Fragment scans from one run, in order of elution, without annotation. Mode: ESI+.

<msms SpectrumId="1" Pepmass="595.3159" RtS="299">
<productMz>123.0804 125.0940 199.0971 209.0799 247.1641 249.0273 294.1845 377.1936 407.2032 408.2093 409.2189 435.2028 436.2055 593.3286</productMz>
<intensity>36 37 22 45 27 23 22 34 100 23 40 33 23 50</intensity>
</msms>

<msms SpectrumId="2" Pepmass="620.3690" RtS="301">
<productMz>125.9933 245.1362 289.9453 331.9495 351.9562 393.9697 413.9760 455.9906 457.9866 475.9940 477.9877 540.0059 541.0205 558.0170</productMz>
<intensity>16 19 13 17 22 24 21 22 14 22 50 100 23 41</intensity>
</msms>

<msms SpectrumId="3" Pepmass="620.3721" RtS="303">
<productMz>227.1286 274.9301 289.9427 331.9529 393.9705 413.9796 415.9721 455.9903 457.9807 475.9984 477.9886 478.9976 540.0056 558.0165</productMz>
<intensity>11 12 19 18 23 13 16 21 19 23 41 12 100 32</intensity>
</msms>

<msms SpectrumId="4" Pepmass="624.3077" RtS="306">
<productMz>209.0761 331.9535 393.9649 435.1968 437.2141 455.9879 475.9958 477.9903 540.0081 541.0120 558.0181 560.0094 622.0292 624.3021</productMz>
<intensity>5 3 7 8 5 5 4 5 16 3 5 3 100 5</intensity>
</msms>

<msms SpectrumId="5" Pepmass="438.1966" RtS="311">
<productMz>109.0629 125.0985 201.0519 203.1441 207.1348 212.9353 255.0881 289.1442 323.1783 349.1634 383.1482 435.2215 435.2696 436.2963</productMz>
<intensity>72 66 64 64 64 70 64 68 83 79 79 72 100 92</intensity>
</msms>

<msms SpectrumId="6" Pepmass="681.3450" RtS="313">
<productMz>134.1068 228.1281 267.1201 353.1359 354.1432 355.1340 437.2035 493.2328 494.2522 494.3187 679.3334 679.3855 679.4620 681.3486</productMz>
<intensity>11 12 32 74 10 11 22 20 11 14 15 19 32 100</intensity>
</msms>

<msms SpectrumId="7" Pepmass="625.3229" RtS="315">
<productMz>189.1110 247.9295 331.9521 393.9694 413.9762 437.2157 540.0040 541.0069 558.0204 622.0288 622.9602 623.0312 623.3455 625.3163</productMz>
<intensity>5 5 5 7 5 10 19 6 5 100 6 32 5 19</intensity>
</msms>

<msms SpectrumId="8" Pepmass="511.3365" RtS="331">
<productMz>95.0886 107.0851 121.0671 127.0776 133.0986 163.0841 239.0911 247.1893 279.2378 289.1898 436.2820 467.2631 509.3388 511.3375</productMz>
<intensity>11 14 10 8 9 9 10 8 9 9 9 11 8 100</intensity>
</msms>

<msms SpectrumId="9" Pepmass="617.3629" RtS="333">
<productMz>227.1276 249.1146 324.2497 324.2553 393.9561 397.2274 398.2365 411.2355 428.1753 429.2309 477.9886 540.0029 615.3564 617.3561</productMz>
<intensity>88 58 100 77 31 39 32 37 35 31 33 96 67 36</intensity>
</msms>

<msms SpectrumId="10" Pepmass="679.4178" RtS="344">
<productMz>95.0859 108.0919 149.0963 177.0902 227.1244 245.1339 270.1622 365.2359 439.2356 468.1094 489.2955 677.3447 677.3926 679.4192</productMz>
<intensity>9 9 10 14 10 10 12 10 10 10 10 9 36 100</intensity>
</msms>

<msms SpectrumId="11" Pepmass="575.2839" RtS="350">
<productMz>93.0694 95.0840 105.0699 149.0949 152.0836 177.1276 203.1329 217.1289 227.1249 245.1405 313.2708 360.1367 455.3374 575.2820</productMz>
<intensity>12 11 6 10 6 10 9 6 12 8 8 6 8 100</intensity>
</msms>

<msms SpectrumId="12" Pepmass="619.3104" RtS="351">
<productMz>291.9395 331.9528 351.9591 353.9539 393.9717 413.9773 415.9680 476.0012 477.9891 499.3590 540.0052 541.0075 558.0262 619.3114</productMz>
<intensity>7 8 8 6 18 8 12 7 14 7 35 9 15 100</intensity>
</msms>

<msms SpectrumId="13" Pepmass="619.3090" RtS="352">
<productMz>287.9483 329.9644 333.9478 351.9591 393.9716 413.9657 455.9854 475.9971 477.2495 477.9884 499.3642 540.0055 558.0200 619.3081</productMz>
<intensity>7 8 8 7 10 12 13 12 8 21 8 50 17 100</intensity>
</msms>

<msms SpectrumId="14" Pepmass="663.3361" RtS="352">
<productMz>161.1013 202.1661 228.1364 295.1692 325.3085 437.2141 519.2877 543.3843 659.3737 660.3799 661.3442 661.3896 661.4335 663.3351</productMz>
<intensity>6 6 9 6 6 8 8 9 6 7 6 6 6 100</intensity>
</msms>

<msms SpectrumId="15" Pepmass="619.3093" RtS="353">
<productMz>309.9476 311.9462 393.9695 413.9763 415.9737 455.9850 457.9758 475.9913 477.9871 499.3619 540.0075 558.0146 559.0225 619.3099</productMz>
<intensity>10 7 12 7 9 14 6 9 21 17 49 28 6 100</intensity>
</msms>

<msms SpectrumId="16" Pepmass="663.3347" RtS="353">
<productMz>121.0643 139.0755 149.1312 171.1020 184.0691 197.0882 207.1012 207.1394 211.0940 404.2716 543.3809 561.3981 563.4201 663.3365</productMz>
<intensity>9 5 8 6 5 7 7 6 6 7 13 7 11 100</intensity>
</msms>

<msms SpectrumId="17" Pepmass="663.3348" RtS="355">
<productMz>151.1101 187.1103 197.0790 199.1251 223.1283 256.1802 267.1744 309.0793 453.2651 477.2144 543.3830 561.4078 599.3735 663.3350</productMz>
<intensity>7 7 10 6 7 9 6 7 8 6 9 6 8 100</intensity>
</msms>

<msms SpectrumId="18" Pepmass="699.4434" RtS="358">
<productMz>91.0540 121.0995 200.1185 293.2089 341.2097 369.1682 381.1670 395.2377 511.3310 605.4192 606.4283 697.4110 697.4546 699.4420</productMz>
<intensity>5 6 5 7 7 6 8 7 6 21 8 21 7 100</intensity>
</msms>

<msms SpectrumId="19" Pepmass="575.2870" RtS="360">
<productMz>83.0857 84.0889 141.0909 148.0438 171.1017 185.1286 189.1164 231.0974 245.1376 248.2487 301.2181 365.2125 456.3381 575.2831</productMz>
<intensity>11 10 14 9 17 9 9 9 11 10 9 9 13 100</intensity>
</msms>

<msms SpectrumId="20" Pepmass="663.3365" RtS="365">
<productMz>145.1001 177.1301 181.0824 203.1499 223.1307 227.1290 317.2022 323.1495 365.1302 365.2622 562.3972 587.3872 661.3588 663.3370</productMz>
<intensity>6 8 7 6 6 13 6 7 11 5 5 5 7 100</intensity>
</msms>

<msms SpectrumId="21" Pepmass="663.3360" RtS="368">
<productMz>125.1006 150.1348 154.0742 173.0901 175.1089 271.1635 293.1571 355.2213 421.3185 439.3732 543.3853 544.3942 563.3776 663.3347</productMz>
<intensity>4 4 4 4 4 4 4 4 4 4 7 9 4 100</intensity>
</msms>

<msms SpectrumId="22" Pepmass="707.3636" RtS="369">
<productMz>107.0839 181.1546 227.1241 230.1596 265.1469 269.1864 316.2453 361.2292 383.2458 393.2562 507.2773 607.4272 705.4183 707.3613</productMz>
<intensity>5 6 5 5 8 5 5 5 4 4 6 11 9 100</intensity>
</msms>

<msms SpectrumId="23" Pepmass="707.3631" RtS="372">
<productMz>143.1061 151.1089 167.1036 184.0753 227.1289 249.1449 289.2184 368.6896 385.1780 401.2739 412.2189 705.3678 705.4093 707.3564</productMz>
<intensity>9 9 9 12 10 8 9 10 10 11 8 18 12 100</intensity>
</msms>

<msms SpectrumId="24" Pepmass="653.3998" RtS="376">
<productMz>123.1041 137.0958 151.1110 171.1027 249.1059 261.1060 352.2801 385.1818 399.2357 401.1785 609.3609 610.3654 651.4123 653.4042</productMz>
<intensity>9 8 12 11 9 8 15 12 11 8 12 9 12 100</intensity>
</msms>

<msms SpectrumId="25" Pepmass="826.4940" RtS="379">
<productMz>109.0840 145.0521 189.1113 191.1115 209.1831 227.1263 228.1277 245.1382 246.1395 313.2728 483.3678 484.3699 511.2644 823.4415</productMz>
<intensity>10 10 30 9 9 83 15 100 28 78 37 24 9 13</intensity>
</msms>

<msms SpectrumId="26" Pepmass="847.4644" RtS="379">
<productMz>165.0840 184.0712 210.1491 227.1215 239.1342 245.1348 291.1662 313.2722 485.3759 546.2591 591.2257 660.3549 845.5037 847.4699</productMz>
<intensity>10 14 9 10 9 15 9 14 10 9 15 9 11 100</intensity>
</msms>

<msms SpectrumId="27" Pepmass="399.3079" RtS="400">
<productMz>95.0879 101.0750 107.0861 113.1013 133.1031 139.0733 145.1024 185.0784 238.2358 281.0510 283.2652 307.9676 309.2798 399.3076</productMz>
<intensity>5 4 4 8 4 4 4 4 4 4 4 4 16 100</intensity>
</msms>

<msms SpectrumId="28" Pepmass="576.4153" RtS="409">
<productMz>85.0252 97.0632 111.0772 121.1060 124.0472 163.1443 165.1222 199.1448 249.1090 395.3574 413.3809 414.3832 479.3965 576.4177</productMz>
<intensity>14 14 20 16 19 15 17 15 29 14 32 23 16 100</intensity>
</msms>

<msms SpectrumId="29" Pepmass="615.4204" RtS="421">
<productMz>99.0668 107.0850 126.1050 155.1415 171.1020 177.0928 185.1351 201.0688 244.1364 317.1739 424.3306 497.4445 579.3156 615.4188</productMz>
<intensity>7 8 7 9 8 8 7 9 13 8 9 8 8 100</intensity>
</msms>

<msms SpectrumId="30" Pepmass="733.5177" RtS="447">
<productMz>89.0589 117.0891 131.0704 133.0853 135.1001 177.1117 221.1348 283.1739 333.1882 357.3354 377.2145 408.3435 409.3472 731.4732</productMz>
<intensity>29 15 10 49 8 30 15 13 9 10 12 100 29 11</intensity>
</msms>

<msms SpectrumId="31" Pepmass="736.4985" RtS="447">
<productMz>89.0598 133.0859 144.0768 177.1119 221.1380 229.1634 283.1756 289.1655 333.1902 377.2125 408.3450 409.3462 411.3542 733.4583</productMz>
<intensity>42 100 13 45 28 13 18 18 20 21 59 53 13 15</intensity>
</msms>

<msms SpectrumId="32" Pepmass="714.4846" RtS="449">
<productMz>87.0422 89.0599 102.0665 131.0685 133.0851 134.0884 155.1021 177.1128 221.1366 283.1733 313.3084 377.2127 421.2379 529.3611</productMz>
<intensity>19 68 14 18 100 18 15 68 28 24 14 36 19 14</intensity>
</msms>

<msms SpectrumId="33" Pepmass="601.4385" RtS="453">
<productMz>89.0577 115.0730 117.0905 133.0850 134.0885 177.1115 178.1177 221.1374 261.1319 265.1610 283.1752 333.1880 377.2149 421.2373</productMz>
<intensity>31 10 12 100 9 70 10 19 12 15 14 17 10 15</intensity>
</msms>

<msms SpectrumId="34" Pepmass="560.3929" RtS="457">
<productMz>89.0589 117.0912 131.0694 133.0856 177.1134 239.1528 289.1353 313.2721 348.2574 377.2122 419.2307 421.2360 435.2208 525.2928</productMz>
<intensity>87 36 31 100 75 29 36 51 35 54 49 46 29 33</intensity>
</msms>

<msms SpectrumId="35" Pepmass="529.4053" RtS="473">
<productMz>109.0630 135.0792 141.1214 143.0871 179.0699 180.1053 229.1354 247.1397 277.1149 311.2680 339.2872 353.1150 527.3914 529.4061</productMz>
<intensity>3 3 3 3 3 3 3 3 3 3 3 3 13 100</intensity>
</msms>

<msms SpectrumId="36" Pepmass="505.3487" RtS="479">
<productMz>85.0705 125.0910 135.1025 195.1035 199.1055 239.1474 247.0983 283.1748 310.3025 458.2862 481.2594 503.3192 503.3611 505.3470</productMz>
<intensity>3 4 4 3 4 4 4 3 5 3 4 7 6 100</intensity>
</msms>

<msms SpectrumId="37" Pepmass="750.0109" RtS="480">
<productMz>89.0595 117.0909 133.0859 134.0895 175.0976 177.1126 178.1148 221.1375 333.1852 377.2115 421.2391 437.2310 485.3305 747.5137</productMz>
<intensity>36 18 100 18 14 77 19 36 22 17 15 17 16 18</intensity>
</msms>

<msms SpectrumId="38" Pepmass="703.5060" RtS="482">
<productMz>89.0595 133.0857 177.1123 178.1170 188.1013 221.1360 239.1480 283.1735 333.1876 341.3401 377.2137 422.2446 483.3755 703.5083</productMz>
<intensity>55 100 57 14 14 27 12 49 15 13 23 12 13 16</intensity>
</msms>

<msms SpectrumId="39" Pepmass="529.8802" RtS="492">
<productMz>89.0594 133.0849 144.0757 177.1115 189.1111 221.1381 283.1741 341.3085 469.3475 481.2645 485.3424 508.2865 525.2842 526.2935</productMz>
<intensity>74 100 26 64 17 22 39 16 19 18 19 17 56 19</intensity>
</msms>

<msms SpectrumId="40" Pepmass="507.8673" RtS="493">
<productMz>88.0517 89.0594 115.0796 133.0859 177.1100 179.1156 209.0940 217.1038 221.1358 333.1913 377.2136 378.2173 421.2413 481.2599</productMz>
<intensity>17 47 20 100 38 23 23 24 26 27 36 27 26 47</intensity>
</msms>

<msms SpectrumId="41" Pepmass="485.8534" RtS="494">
<productMz>89.0584 133.0849 177.1126 233.1147 289.1602 333.1916 377.2124 419.2227 427.3025 437.2399 481.2617 482.2667 483.3456 484.3481</productMz>
<intensity>89 79 100 53 46 34 46 42 46 52 95 33 52 40</intensity>
</msms>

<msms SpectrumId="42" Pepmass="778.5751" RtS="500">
<productMz>117.0922 156.0963 181.0828 207.1407 209.0827 223.1320 277.1126 319.9438 352.2224 475.3513 775.5338 776.5344 776.9638 778.5728</productMz>
<intensity>7 7 12 7 7 8 8 7 11 8 19 20 7 100</intensity>
</msms>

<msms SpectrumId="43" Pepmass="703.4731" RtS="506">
<productMz>89.0542 227.1298 249.1099 314.2747 341.1536 393.2250 397.2157 417.2272 447.2343 477.3653 534.3793 543.3648 701.4909 703.4748</productMz>
<intensity>8 11 50 9 10 9 10 8 34 12 8 11 46 100</intensity>
</msms>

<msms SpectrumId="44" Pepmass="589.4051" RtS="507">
<productMz>79.0551 95.0801 99.0431 103.0567 191.0756 249.1059 275.1364 305.1397 331.1506 333.1660 587.3924 587.4323 587.5463 589.4048</productMz>
<intensity>6 6 6 5 5 6 6 7 7 36 18 8 26 100</intensity>
</msms>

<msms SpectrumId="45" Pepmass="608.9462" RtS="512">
<productMz>160.1197 161.0938 175.1479 179.1049 213.0925 255.2326 281.2537 283.2812 323.1708 343.1725 399.1990 430.4161 438.4060 505.3873</productMz>
<intensity>72 78 74 72 70 100 85 74 78 69 67 65 87 89</intensity>
</msms>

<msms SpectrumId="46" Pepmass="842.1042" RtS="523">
<productMz>117.0902 118.0920 175.1314 177.1513 233.1739 245.1335 255.1580 313.1924 347.1943 349.2514 371.2404 373.2354 737.4916 738.5189</productMz>
<intensity>100 38 99 31 64 33 44 47 45 40 44 32 33 34</intensity>
</msms>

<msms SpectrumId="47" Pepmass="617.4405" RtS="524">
<productMz>123.0425 124.0864 195.0857 227.1250 315.1641 331.1515 332.1641 333.1674 334.1735 361.1958 362.2027 561.4163 615.4225 617.4400</productMz>
<intensity>7 10 7 8 9 10 9 63 12 13 12 7 13 100</intensity>
</msms>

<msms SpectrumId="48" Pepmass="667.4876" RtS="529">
<productMz>121.1041 161.0968 173.1560 235.0929 279.1883 307.1474 309.2761 311.2931 312.2765 312.3008 377.2289 385.2005 413.2592 664.4700</productMz>
<intensity>57 79 63 54 63 58 100 90 60 80 94 58 58 93</intensity>
</msms>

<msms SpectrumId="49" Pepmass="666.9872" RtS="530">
<productMz>115.1107 117.0860 153.0899 167.1048 173.1541 175.1320 197.1185 209.1583 233.1770 309.2800 311.2937 341.2112 359.2193 664.4687</productMz>
<intensity>49 50 47 43 100 39 36 45 42 57 52 46 50 53</intensity>
</msms>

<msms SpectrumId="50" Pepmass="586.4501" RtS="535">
<productMz>95.0860 107.0470 133.1012 216.9324 283.2617 301.1398 303.1525 329.2060 389.2444 397.3492 411.3623 412.3662 413.3699 565.3735</productMz>
<intensity>3 4 5 4 5 4 4 14 4 4 100 35 5 4</intensity>
</msms>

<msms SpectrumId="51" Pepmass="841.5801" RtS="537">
<productMz>87.0431 175.1358 200.1233 203.1283 204.1270 233.1696 319.2104 417.2396 546.3795 568.4070 839.5094 839.5650 839.6347 841.5754</productMz>
<intensity>100 33 33 70 39 31 28 44 27 27 30 43 31 70</intensity>
</msms>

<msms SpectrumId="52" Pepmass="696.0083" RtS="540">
<productMz>115.1112 117.0889 121.1005 173.1553 193.1210 195.1020 273.1120 371.2346 389.2521 399.1710 423.2242 629.4250 631.4183 693.4483</productMz>
<intensity>38 56 43 100 48 53 34 45 41 34 35 42 36 37</intensity>
</msms>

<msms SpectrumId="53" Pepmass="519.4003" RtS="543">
<productMz>101.0611 135.1235 160.1223 196.9117 205.1277 208.1104 221.1562 263.1617 264.1646 348.3311 461.2779 516.3678 517.3760 519.4025</productMz>
<intensity>3 3 4 3 3 3 4 100 18 3 3 3 3 21</intensity>
</msms>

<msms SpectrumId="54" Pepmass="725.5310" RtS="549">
<productMz>115.0794 117.0904 173.1515 231.2049 289.1828 369.2616 401.2224 415.2101 417.2224 443.2416 685.4319 722.5100 723.5723 725.5399</productMz>
<intensity>22 50 100 24 25 24 26 27 22 23 25 33 33 33</intensity>
</msms>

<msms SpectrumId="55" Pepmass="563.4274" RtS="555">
<productMz>88.1170 151.0048 156.0682 281.3013 282.2775 309.3274 310.3107 327.3373 457.2703 560.5165 561.3235 561.3552 561.5258 563.4235</productMz>
<intensity>9 9 13 12 17 13 15 10 10 21 13 19 9 100</intensity>
</msms>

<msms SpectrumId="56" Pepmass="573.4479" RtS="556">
<productMz>123.0400 126.1003 135.0747 179.0658 237.1103 261.1460 262.1483 275.1555 289.1795 291.1863 411.3537 431.1886 571.4351 573.4466</productMz>
<intensity>8 9 8 8 11 100 22 15 15 9 10 8 8 79</intensity>
</msms>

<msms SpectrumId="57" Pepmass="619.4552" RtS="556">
<productMz>228.2062 305.1717 307.1491 307.1876 308.1890 317.1689 318.1547 343.2190 558.0190 616.4720 616.5779 617.4277 617.4790 619.4484</productMz>
<intensity>28 48 30 100 45 32 26 34 41 32 26 61 49 39</intensity>
</msms>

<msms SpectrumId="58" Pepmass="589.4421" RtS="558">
<productMz>138.9040 177.1668 196.9725 197.0592 249.1055 263.9627 276.1377 279.1559 295.8943 310.3094 403.2148 587.4279 587.5396 589.4396</productMz>
<intensity>4 5 5 4 7 4 4 5 6 5 4 5 22 100</intensity>
</msms>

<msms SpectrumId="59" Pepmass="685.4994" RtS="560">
<productMz>117.0908 227.1343 239.0987 309.1637 317.1688 355.0685 359.0274 377.2457 401.2277 402.1722 402.2329 681.5245 683.4876 685.4924</productMz>
<intensity>9 7 7 8 7 6 14 11 100 8 11 6 14 29</intensity>
</msms>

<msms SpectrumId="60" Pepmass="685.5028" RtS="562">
<productMz>151.0863 157.1227 294.1817 318.8830 377.2304 401.2308 402.2315 403.1950 403.2369 431.2784 628.5129 681.7863 683.4578 685.5015</productMz>
<intensity>6 6 6 6 7 100 36 6 12 11 6 7 9 51</intensity>
</msms>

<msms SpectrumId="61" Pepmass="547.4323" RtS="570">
<productMz>83.0894 101.0751 136.0046 153.0529 235.1477 241.0413 263.1615 264.1655 281.1756 285.1760 298.3458 485.2314 545.3896 547.4330</productMz>
<intensity>6 7 6 6 7 6 100 23 11 7 7 6 6 36</intensity>
</msms>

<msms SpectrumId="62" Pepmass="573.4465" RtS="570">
<productMz>119.0827 205.1275 227.1997 228.2019 231.0996 233.1154 234.1170 235.1185 263.1619 291.1956 319.1872 499.3839 571.5065 573.4479</productMz>
<intensity>7 7 8 7 9 100 24 10 10 23 7 7 14 35</intensity>
</msms>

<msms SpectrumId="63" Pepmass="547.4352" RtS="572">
<productMz>123.0424 127.0802 140.0760 217.1230 235.1329 263.1616 264.1640 265.1631 341.1731 359.2539 417.2366 420.2400 509.0302 547.4338</productMz>
<intensity>2 3 2 5 2 100 24 3 3 2 2 2 2 21</intensity>
</msms>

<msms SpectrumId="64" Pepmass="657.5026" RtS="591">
<productMz>181.1170 281.2480 283.2650 315.1527 317.1710 317.2908 318.1753 319.1752 327.1641 369.1830 587.4619 599.5388 655.5031 657.5051</productMz>
<intensity>8 7 8 10 100 7 19 8 7 9 17 8 9 20</intensity>
</msms>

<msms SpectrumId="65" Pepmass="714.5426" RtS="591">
<productMz>137.1377 179.1125 231.2061 242.1613 269.2426 375.2072 401.2286 402.2306 431.2681 587.4567 711.5217 712.4469 712.6288 714.5349</productMz>
<intensity>10 10 11 10 15 12 100 34 19 21 12 11 10 23</intensity>
</msms>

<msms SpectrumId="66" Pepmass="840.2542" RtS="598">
<productMz>90.9775 158.9617 226.9520 278.2433 294.8918 306.8892 362.9253 411.8281 420.8631 430.9081 432.8347 437.1470 486.8286 623.7547</productMz>
<intensity>7 20 100 8 8 12 31 7 8 25 12 8 7 8</intensity>
</msms>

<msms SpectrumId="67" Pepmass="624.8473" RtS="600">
<productMz>232.9236 269.9454 288.9217 331.9512 393.9648 455.9973 476.0008 477.9892 540.0071 541.0123 558.0212 622.0284 622.9700 623.0319</productMz>
<intensity>4 4 4 7 9 9 8 11 13 7 8 100 8 33</intensity>
</msms>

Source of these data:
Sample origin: Homo sapiens
MS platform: maXis
Run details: treatment: immunosuppressant therapy after organ transplant; method: reverse phase C18, ESI positive, maXis Impact HD; clinical group: transplant recipients, chronic illness; extract: methanol 100%
Dataset: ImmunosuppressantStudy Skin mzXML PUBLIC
